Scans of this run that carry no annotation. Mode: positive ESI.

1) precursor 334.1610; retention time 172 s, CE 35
112.8963 27
59.0608 999

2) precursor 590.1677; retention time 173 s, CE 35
316.0635 21
315.0681 641
314.0648 999

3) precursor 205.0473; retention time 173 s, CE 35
162.3954 812
143.6970 805
117.9424 794
106.1578 860
103.3048 828
69.8795 760
67.3666 806
58.1838 786
55.7360 999
51.7301 838
51.5203 748

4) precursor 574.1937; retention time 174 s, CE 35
352.0211 68
299.0944 607
298.0909 999
227.0733 43
226.0695 132
208.0587 42

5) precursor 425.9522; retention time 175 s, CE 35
398.2935 22
352.0208 999
319.8341 25
233.2434 29
128.0332 21
112.8961 52
107.8540 26
61.0808 23

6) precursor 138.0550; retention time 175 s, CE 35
138.0555 360
120.0388 93
110.0352 91
96.8916 74
96.0448 999
82.0654 119
69.0338 253
68.0498 129
56.0134 154

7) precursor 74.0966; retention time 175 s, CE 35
74.0969 999
55.8319 58

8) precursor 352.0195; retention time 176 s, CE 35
352.0209 999
255.3211 20
160.8212 22
94.9300 25
91.1060 19
57.9018 20
54.0158 23

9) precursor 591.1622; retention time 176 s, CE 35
471.2576 65
316.0628 999
315.0681 286
314.0646 403
159.9727 57

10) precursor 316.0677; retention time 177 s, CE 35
316.0642 999
304.2885 249
300.6772 263
216.2270 242
215.8791 247
186.0298 275
176.8765 262
159.0280 899
149.9994 309
149.9813 465
149.9709 348
84.8917 237
66.8936 294
63.0201 297
61.9531 283

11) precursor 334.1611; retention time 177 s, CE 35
112.8962 70
59.0608 999

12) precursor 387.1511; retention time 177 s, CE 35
112.0511 999

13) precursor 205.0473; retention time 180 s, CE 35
181.0419 863
175.8732 923
167.8074 963
91.0099 999
90.0105 930
77.8960 955

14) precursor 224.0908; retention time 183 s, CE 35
113.0543 697
113.0479 163
112.0512 999
95.0245 33

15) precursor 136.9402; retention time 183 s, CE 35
119.0356 809
110.0352 999
95.0858 327
94.0402 585
81.0701 421
55.0294 320

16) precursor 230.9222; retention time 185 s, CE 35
132.0215 463
105.9537 491
86.0967 958
72.0811 999
70.0654 791
68.9944 423
67.0523 429

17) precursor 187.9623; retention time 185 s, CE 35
177.4222 539
113.0003 999
89.8371 509
89.6021 560
89.4265 416
88.0219 433
87.6390 518
62.1145 366
61.6364 405
57.8274 450

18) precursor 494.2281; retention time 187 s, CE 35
494.2335 999
476.2187 784
262.1403 588
233.0961 510
205.1011 547
182.9437 409
160.0798 739
150.0128 478
150.0014 458
149.9807 421
141.8779 449
104.0530 505
101.9166 401
91.1095 488
72.0811 453
61.0497 458

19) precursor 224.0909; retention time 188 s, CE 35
113.0543 664
113.0479 164
112.0512 999
96.0278 20
95.0245 37

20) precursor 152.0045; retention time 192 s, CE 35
114.3303 999
79.1840 898
54.1110 983

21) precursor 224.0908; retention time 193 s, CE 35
113.0543 651
113.0479 154
112.0512 999
96.0278 21
95.0245 31

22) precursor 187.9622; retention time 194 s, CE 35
149.9931 999
149.9726 953
86.0659 668
62.9449 817

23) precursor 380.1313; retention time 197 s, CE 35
137.0464 999
112.8963 63
112.0511 463

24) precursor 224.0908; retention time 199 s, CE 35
178.0726 37
152.0572 24
113.0542 680
113.0479 149
112.0510 999
96.0275 25
95.0243 34

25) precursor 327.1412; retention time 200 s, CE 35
137.0463 42
59.0608 999

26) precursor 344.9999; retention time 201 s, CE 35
345.0002 999
282.2294 139
212.9582 333
107.9950 138
59.9926 130

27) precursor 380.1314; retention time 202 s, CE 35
137.0464 999
112.8963 70
112.0511 455

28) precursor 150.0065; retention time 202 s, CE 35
100.3679 984
90.2966 875
90.1617 899
75.7946 829
75.1397 968
75.0033 999
60.5711 947
59.1438 829

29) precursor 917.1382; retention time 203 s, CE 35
613.0846 26
380.9776 198
345.0013 825
307.0450 128
212.9584 27
112.8963 999

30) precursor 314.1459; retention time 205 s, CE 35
137.0463 999

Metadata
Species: Vibrio cholerae
MS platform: Thermo Fusion Orbitrap
Study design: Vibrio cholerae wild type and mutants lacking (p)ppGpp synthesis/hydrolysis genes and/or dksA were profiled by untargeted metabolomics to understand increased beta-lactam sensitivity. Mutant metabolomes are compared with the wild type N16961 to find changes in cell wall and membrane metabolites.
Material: bacterial cells
Strain: N16961 background
Method: hilic pos
Sample: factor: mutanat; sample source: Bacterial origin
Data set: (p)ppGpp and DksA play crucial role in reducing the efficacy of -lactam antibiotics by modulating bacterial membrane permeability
